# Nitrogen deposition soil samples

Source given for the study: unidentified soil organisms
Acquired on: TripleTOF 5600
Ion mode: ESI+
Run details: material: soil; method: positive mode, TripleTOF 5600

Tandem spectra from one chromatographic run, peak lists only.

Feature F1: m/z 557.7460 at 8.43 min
```text
95.086 | 10
102.094 | 5
149.022 | 24
205.090 | 9
245.220 | 4
256.261 | 100
263.241 | 16
280.266 | 11
```

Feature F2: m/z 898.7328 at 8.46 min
```text
280.264 | 8
302.232 | 13
338.211 | 11
339.215 | 30
340.208 | 83
361.339 | 7
385.387 | 8
391.364 | 10
395.392 | 29
403.399 | 14
421.400 | 47
439.409 | 44
457.416 | 42
457.444 | 16
557.434 | 10
601.474 | 10
617.477 | 9
618.465 | 37
619.307 | 10
619.384 | 8
619.470 | 100
827.580 | 7
```

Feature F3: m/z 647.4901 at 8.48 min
```text
151.076 | 6
194.115 | 18
195.034 | 7
208.132 | 30
220.128 | 42
222.106 | 5
222.147 | 37
236.166 | 5
237.134 | 6
248.156 | 7
248.172 | 9
251.148 | 30
252.161 | 6
318.239 | 28
320.262 | 39
334.198 | 6
350.240 | 17
350.258 | 7
448.334 | 20
462.359 | 5
629.476 | 24
647.489 | 100
```

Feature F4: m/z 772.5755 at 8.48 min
```text
109.101 | 5
239.238 | 25
263.232 | 4
280.268 | 13
302.250 | 4
313.275 | 97
331.282 | 100
401.291 | 4
439.313 | 4
492.279 | 5
493.312 | 5
493.335 | 7
736.472 | 4
737.557 | 4
```

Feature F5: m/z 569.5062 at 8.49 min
```text
290.247 | 13
302.243 | 100
```

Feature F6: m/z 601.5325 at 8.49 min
```text
109.103 | 3
263.238 | 4
303.262 | 4
305.246 | 100
321.234 | 5
322.238 | 3
322.271 | 71
583.445 | 3
```

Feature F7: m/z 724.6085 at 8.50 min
```text
135.122 | 3
165.161 | 4
245.220 | 3
263.240 | 4
280.264 | 15
353.306 | 19
409.329 | 49
427.338 | 100
724.608 | 36
```

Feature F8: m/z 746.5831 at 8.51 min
```text
213.112 | 6
302.259 | 11
384.333 | 10
393.279 | 8
467.248 | 7
467.297 | 18
467.333 | 100
665.605 | 15
728.587 | 14
```

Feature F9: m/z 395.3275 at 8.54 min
```text
81.068 | 5
131.089 | 4
157.098 | 5
195.115 | 5
209.127 | 5
377.321 | 100
395.325 | 7
```

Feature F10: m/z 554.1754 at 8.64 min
```text
73.049 | 15
147.067 | 4
207.032 | 28
223.063 | 45
265.023 | 4
266.999 | 52
281.051 | 46
297.082 | 7
341.023 | 5
355.070 | 100
371.101 | 74
429.086 | 5
445.121 | 3
```

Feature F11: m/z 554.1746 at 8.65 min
```text
73.048 | 12
207.033 | 23
223.064 | 44
267.000 | 54
281.052 | 45
341.020 | 8
355.071 | 100
371.102 | 78
```

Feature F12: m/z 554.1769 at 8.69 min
```text
73.047 | 11
80.049 | 4
207.033 | 29
223.061 | 33
248.990 | 5
256.263 | 74
256.301 | 5
265.017 | 4
267.000 | 49
281.051 | 55
297.084 | 12
355.072 | 100
356.078 | 6
371.103 | 51
415.041 | 4
```

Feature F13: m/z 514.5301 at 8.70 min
```text
256.264 | 15
257.267 | 58
258.269 | 100
259.272 | 45
```

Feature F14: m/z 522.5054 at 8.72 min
```text
88.076 | 7
102.093 | 5
103.097 | 3
256.262 | 74
257.266 | 100
267.245 | 6
394.878 | 10
403.882 | 4
522.499 | 4
```

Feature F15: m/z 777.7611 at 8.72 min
```text
256.270 | 3
394.874 | 46
395.390 | 6
403.878 | 22
521.347 | 3
522.502 | 100
523.004 | 25
```

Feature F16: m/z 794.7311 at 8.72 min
```text
158.010 | 4
186.040 | 3
256.263 | 56
257.267 | 5
278.242 | 6
410.852 | 6
411.354 | 10
411.848 | 51
412.353 | 15
420.854 | 6
421.359 | 4
521.381 | 4
538.982 | 5
539.366 | 6
539.475 | 100
539.980 | 33
567.429 | 49
568.440 | 7
```

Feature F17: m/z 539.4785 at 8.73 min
```text
88.076 | 7
102.093 | 5
256.263 | 100
257.267 | 73
258.270 | 40
266.253 | 3
267.260 | 3
282.278 | 12
283.281 | 27
284.285 | 23
```

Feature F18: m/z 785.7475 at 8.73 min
```text
256.265 | 64
275.237 | 37
275.736 | 8
284.239 | 6
339.301 | 9
402.863 | 100
403.367 | 40
513.373 | 6
530.488 | 99
530.518 | 12
530.996 | 63
625.570 | 4
658.122 | 6
```

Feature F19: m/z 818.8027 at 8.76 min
```text
247.242 | 4
256.264 | 29
265.253 | 12
282.278 | 100
519.368 | 4
537.543 | 16
563.546 | 11
```

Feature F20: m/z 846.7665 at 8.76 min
```text
81.073 | 3
199.189 | 4
247.239 | 8
248.246 | 7
256.260 | 11
265.247 | 4
265.254 | 6
266.255 | 6
282.280 | 98
283.280 | 100
284.281 | 26
284.290 | 9
424.852 | 3
563.523 | 6
563.548 | 9
564.532 | 4
564.550 | 32
565.548 | 16
565.570 | 10
578.503 | 18
590.408 | 16
```

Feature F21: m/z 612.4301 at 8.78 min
```text
81.071 | 5
97.104 | 5
98.983 | 4
109.100 | 4
133.065 | 6
135.115 | 3
145.070 | 13
163.077 | 4
181.084 | 7
223.132 | 8
265.253 | 30
282.282 | 100
304.264 | 72
379.336 | 27
559.426 | 12
577.433 | 17
```

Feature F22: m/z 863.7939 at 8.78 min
```text
301.252 | 100
301.753 | 22
441.887 | 96
442.390 | 35
582.522 | 85
583.011 | 8
583.031 | 23
```

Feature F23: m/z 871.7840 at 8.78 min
```text
282.285 | 11
301.259 | 36
301.746 | 5
308.742 | 8
309.240 | 88
309.739 | 18
336.216 | 9
352.261 | 7
441.884 | 13
441.913 | 6
442.386 | 6
449.370 | 39
449.875 | 100
450.372 | 25
572.409 | 7
572.424 | 14
582.532 | 22
589.993 | 7
590.440 | 76
590.478 | 7
590.508 | 71
591.027 | 12
```

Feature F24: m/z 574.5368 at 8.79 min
```text
102.088 | 7
193.155 | 24
293.263 | 100
293.759 | 4
302.278 | 19
304.249 | 13
305.254 | 23
417.335 | 5
433.900 | 99
434.403 | 10
442.921 | 26
538.455 | 23
556.442 | 52
556.472 | 35
```

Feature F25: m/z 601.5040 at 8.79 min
```text
153.128 | 8
311.258 | 7
320.234 | 100
320.264 | 7
329.265 | 40
329.281 | 8
583.488 | 45
```

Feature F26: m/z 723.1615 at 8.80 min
```text
301.253 | 100
301.752 | 35
406.330 | 13
423.400 | 13
424.241 | 13
441.884 | 79
442.337 | 3
442.370 | 10
442.410 | 16
705.425 | 4
```

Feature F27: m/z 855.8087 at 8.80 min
```text
293.264 | 8
433.899 | 39
434.401 | 16
442.901 | 8
443.401 | 3
574.534 | 100
575.033 | 48
```

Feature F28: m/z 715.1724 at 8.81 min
```text
69.070 | 4
105.070 | 5
147.079 | 6
164.081 | 6
181.091 | 17
293.264 | 90
293.763 | 12
293.773 | 13
302.276 | 38
302.769 | 5
392.210 | 12
433.899 | 100
434.388 | 26
434.411 | 10
442.907 | 31
443.405 | 25
574.527 | 43
575.032 | 43
679.582 | 6
697.413 | 12
697.436 | 8
697.594 | 21
```

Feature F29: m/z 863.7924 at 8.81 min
```text
301.252 | 72
301.755 | 14
433.915 | 5
441.888 | 100
442.388 | 31
582.521 | 68
583.023 | 39
```

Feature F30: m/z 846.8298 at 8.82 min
```text
247.240 | 7
248.248 | 5
265.250 | 8
282.280 | 88
283.282 | 100
284.285 | 27
563.551 | 7
564.554 | 29
565.557 | 26
```

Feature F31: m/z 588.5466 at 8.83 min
```text
304.259 | 35
305.265 | 89
305.292 | 6
306.266 | 100
307.260 | 7
307.283 | 21
328.302 | 12
```

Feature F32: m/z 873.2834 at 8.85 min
```text
184.027 | 5
198.044 | 5
265.253 | 6
282.280 | 40
283.279 | 9
309.237 | 6
309.743 | 5
338.196 | 28
339.209 | 55
340.208 | 15
341.203 | 11
450.372 | 5
450.875 | 63
451.377 | 50
451.872 | 23
591.505 | 39
592.008 | 100
592.510 | 28
619.465 | 16
619.495 | 9
621.457 | 10
732.652 | 16
```

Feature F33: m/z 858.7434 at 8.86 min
```text
95.087 | 3
97.100 | 7
111.118 | 3
125.133 | 4
361.380 | 14
379.393 | 55
397.402 | 15
415.414 | 100
577.440 | 7
577.467 | 23
```

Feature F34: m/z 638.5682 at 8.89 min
```text
81.067 | 11
83.086 | 8
95.087 | 4
97.104 | 5
121.098 | 5
132.100 | 12
149.129 | 7
151.149 | 3
153.163 | 3
191.179 | 4
205.196 | 4
247.240 | 28
265.252 | 20
265.268 | 4
282.278 | 100
283.283 | 11
284.285 | 3
339.286 | 33
357.306 | 10
602.506 | 4
620.618 | 7
```

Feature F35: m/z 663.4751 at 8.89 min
```text
100.110 | 3
121.103 | 14
146.122 | 8
336.196 | 17
346.185 | 58
364.187 | 6
364.198 | 18
381.285 | 12
382.201 | 75
382.275 | 6
382.306 | 61
384.332 | 18
663.475 | 100
```

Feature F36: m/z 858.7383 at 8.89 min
```text
97.101 | 4
125.131 | 3
361.383 | 12
379.394 | 66
397.406 | 15
415.411 | 100
577.467 | 38
```

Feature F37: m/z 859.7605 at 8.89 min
```text
81.072 | 4
95.084 | 6
97.103 | 7
111.119 | 6
125.134 | 7
126.138 | 4
137.140 | 3
139.149 | 4
140.152 | 3
167.178 | 3
306.324 | 3
361.375 | 12
361.389 | 7
362.387 | 18
379.393 | 72
380.396 | 84
397.408 | 27
398.406 | 21
415.412 | 100
416.418 | 98
577.469 | 29
578.470 | 42
```

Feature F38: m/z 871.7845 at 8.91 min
```text
282.283 | 13
283.270 | 6
308.739 | 24
309.238 | 78
309.737 | 16
309.753 | 7
334.231 | 6
334.241 | 7
336.213 | 11
338.195 | 11
409.345 | 12
410.350 | 7
449.369 | 15
449.874 | 100
450.373 | 28
572.411 | 10
572.438 | 21
590.395 | 10
590.447 | 36
590.508 | 66
591.019 | 34
591.518 | 18
```

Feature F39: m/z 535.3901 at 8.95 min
```text
80.050 | 100
123.118 | 5
173.089 | 5
207.032 | 4
254.246 | 4
282.273 | 7
282.293 | 7
306.202 | 3
438.334 | 8
494.321 | 31
517.433 | 6
535.385 | 11
```

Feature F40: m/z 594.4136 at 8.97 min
```text
69.073 | 5
71.087 | 3
83.087 | 4
95.085 | 3
97.103 | 3
100.075 | 4
121.105 | 5
128.108 | 6
135.114 | 4
149.127 | 4
163.147 | 5
170.150 | 3
191.179 | 4
247.245 | 16
265.252 | 20
282.278 | 100
379.394 | 7
415.414 | 9
559.404 | 6
```

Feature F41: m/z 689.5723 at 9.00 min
```text
81.020 | 9
105.070 | 18
106.074 | 8
109.045 | 8
129.054 | 6
164.105 | 9
192.135 | 13
220.167 | 8
221.176 | 100
249.173 | 11
250.178 | 86
266.166 | 9
266.186 | 6
304.266 | 9
362.301 | 9
362.316 | 10
408.305 | 35
408.324 | 7
432.222 | 8
550.261 | 9
672.342 | 35
689.580 | 24
```

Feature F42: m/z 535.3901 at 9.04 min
```text
80.051 | 100
184.096 | 5
267.218 | 3
288.194 | 4
306.205 | 9
438.335 | 24
456.349 | 31
```

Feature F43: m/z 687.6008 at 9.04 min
```text
105.072 | 10
117.067 | 5
131.084 | 5
253.118 | 5
270.281 | 35
331.277 | 5
370.309 | 30
384.327 | 23
384.341 | 11
386.324 | 6
387.336 | 22
388.332 | 11
401.347 | 20
431.232 | 5
549.290 | 7
551.308 | 7
651.578 | 100
651.607 | 12
669.510 | 13
669.609 | 43
670.642 | 11
671.336 | 15
```

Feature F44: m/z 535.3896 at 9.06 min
```text
80.050 | 100
123.117 | 4
184.095 | 4
306.203 | 10
438.336 | 20
456.347 | 30
```

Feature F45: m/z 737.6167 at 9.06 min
```text
123.114 | 6
142.087 | 7
161.130 | 4
184.099 | 7
282.285 | 4
306.210 | 30
315.268 | 5
330.206 | 7
344.221 | 7
351.234 | 7
358.244 | 10
360.258 | 5
411.324 | 4
421.312 | 5
438.336 | 92
439.334 | 4
456.343 | 100
456.366 | 13
547.461 | 7
548.468 | 26
702.548 | 5
719.536 | 4
```

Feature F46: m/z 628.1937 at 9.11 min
```text
73.048 | 8
147.066 | 4
207.033 | 9
223.063 | 26
266.998 | 32
281.051 | 29
297.082 | 7
341.020 | 22
355.070 | 100
371.102 | 58
407.366 | 3
429.092 | 8
445.121 | 14
593.455 | 3
```

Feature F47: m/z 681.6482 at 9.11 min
```text
100.113 | 5
207.037 | 6
266.998 | 6
341.032 | 3
364.360 | 8
381.379 | 35
645.629 | 100
663.628 | 29
681.643 | 64
```

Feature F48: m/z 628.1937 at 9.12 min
```text
73.048 | 11
147.066 | 4
207.033 | 10
221.089 | 3
223.065 | 32
267.000 | 39
281.050 | 37
297.081 | 8
341.018 | 18
355.071 | 100
371.102 | 75
429.086 | 24
445.127 | 18
```

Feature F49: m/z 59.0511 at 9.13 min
```text
41.041 | 7
42.013 | 13
43.021 | 100
44.030 | 4
53.005 | 6
59.051 | 12
```

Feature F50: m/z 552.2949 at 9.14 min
```text
80.049 | 44
107.049 | 63
131.052 | 14
133.065 | 69
145.064 | 47
147.082 | 54
159.081 | 24
163.075 | 100
184.072 | 26
189.093 | 39
193.084 | 16
223.136 | 42
251.106 | 30
265.127 | 16
277.123 | 27
307.130 | 20
355.316 | 31
355.328 | 25
494.336 | 26
517.389 | 69
517.441 | 31
552.301 | 58
```

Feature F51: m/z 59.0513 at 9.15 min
```text
41.041 | 4
42.016 | 11
43.020 | 100
44.028 | 11
53.004 | 8
59.049 | 7
```

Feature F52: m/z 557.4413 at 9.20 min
```text
57.073 | 37
95.083 | 24
97.104 | 83
102.125 | 37
120.079 | 13
133.083 | 14
153.127 | 45
219.206 | 72
465.389 | 52
483.405 | 80
557.449 | 100
```

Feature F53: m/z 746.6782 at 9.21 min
```text
355.300 | 5
384.325 | 43
401.352 | 33
665.596 | 100
666.602 | 6
683.611 | 24
701.613 | 52
723.598 | 51
746.671 | 8
```

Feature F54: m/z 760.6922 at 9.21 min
```text
355.297 | 4
384.326 | 36
401.352 | 32
665.595 | 100
683.605 | 23
701.616 | 49
760.688 | 13
```

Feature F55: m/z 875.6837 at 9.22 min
```text
195.034 | 17
381.381 | 14
645.625 | 91
663.613 | 8
663.640 | 25
681.644 | 100
858.609 | 3
875.672 | 40
```

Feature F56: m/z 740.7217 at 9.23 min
```text
364.356 | 8
381.382 | 30
645.625 | 100
663.638 | 28
681.646 | 82
```

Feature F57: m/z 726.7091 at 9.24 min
```text
364.362 | 8
381.385 | 36
645.625 | 100
663.637 | 30
681.650 | 77
```

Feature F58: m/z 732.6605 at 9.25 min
```text
355.302 | 6
364.357 | 7
367.297 | 6
381.389 | 15
384.323 | 40
385.315 | 4
401.355 | 32
425.323 | 3
645.624 | 8
645.653 | 6
665.597 | 100
683.578 | 4
683.614 | 24
696.597 | 9
701.616 | 43
703.630 | 3
732.669 | 6
```

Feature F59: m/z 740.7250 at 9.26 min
```text
364.356 | 7
381.384 | 26
645.626 | 100
663.639 | 26
681.648 | 80
```

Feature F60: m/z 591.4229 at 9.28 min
```text
81.072 | 4
95.088 | 3
109.100 | 5
123.116 | 5
149.129 | 4
247.242 | 5
275.271 | 5
282.278 | 30
284.295 | 11
291.258 | 5
293.291 | 8
307.273 | 3
308.296 | 8
310.313 | 39
332.227 | 4
411.361 | 100
429.373 | 8
573.500 | 4
```

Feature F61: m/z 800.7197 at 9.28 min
```text
100.112 | 4
297.224 | 3
384.321 | 29
401.355 | 25
517.392 | 5
523.476 | 3
603.468 | 6
665.598 | 100
683.596 | 11
683.629 | 8
701.574 | 5
701.612 | 40
701.643 | 7
702.600 | 7
800.730 | 29
```

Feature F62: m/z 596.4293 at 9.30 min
```text
275.274 | 5
284.295 | 100
285.300 | 31
286.303 | 25
287.304 | 6
293.284 | 4
310.312 | 12
311.316 | 11
312.320 | 15
313.322 | 6
```

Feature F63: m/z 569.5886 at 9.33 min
```text
284.295 | 19
285.298 | 100
286.301 | 47
```
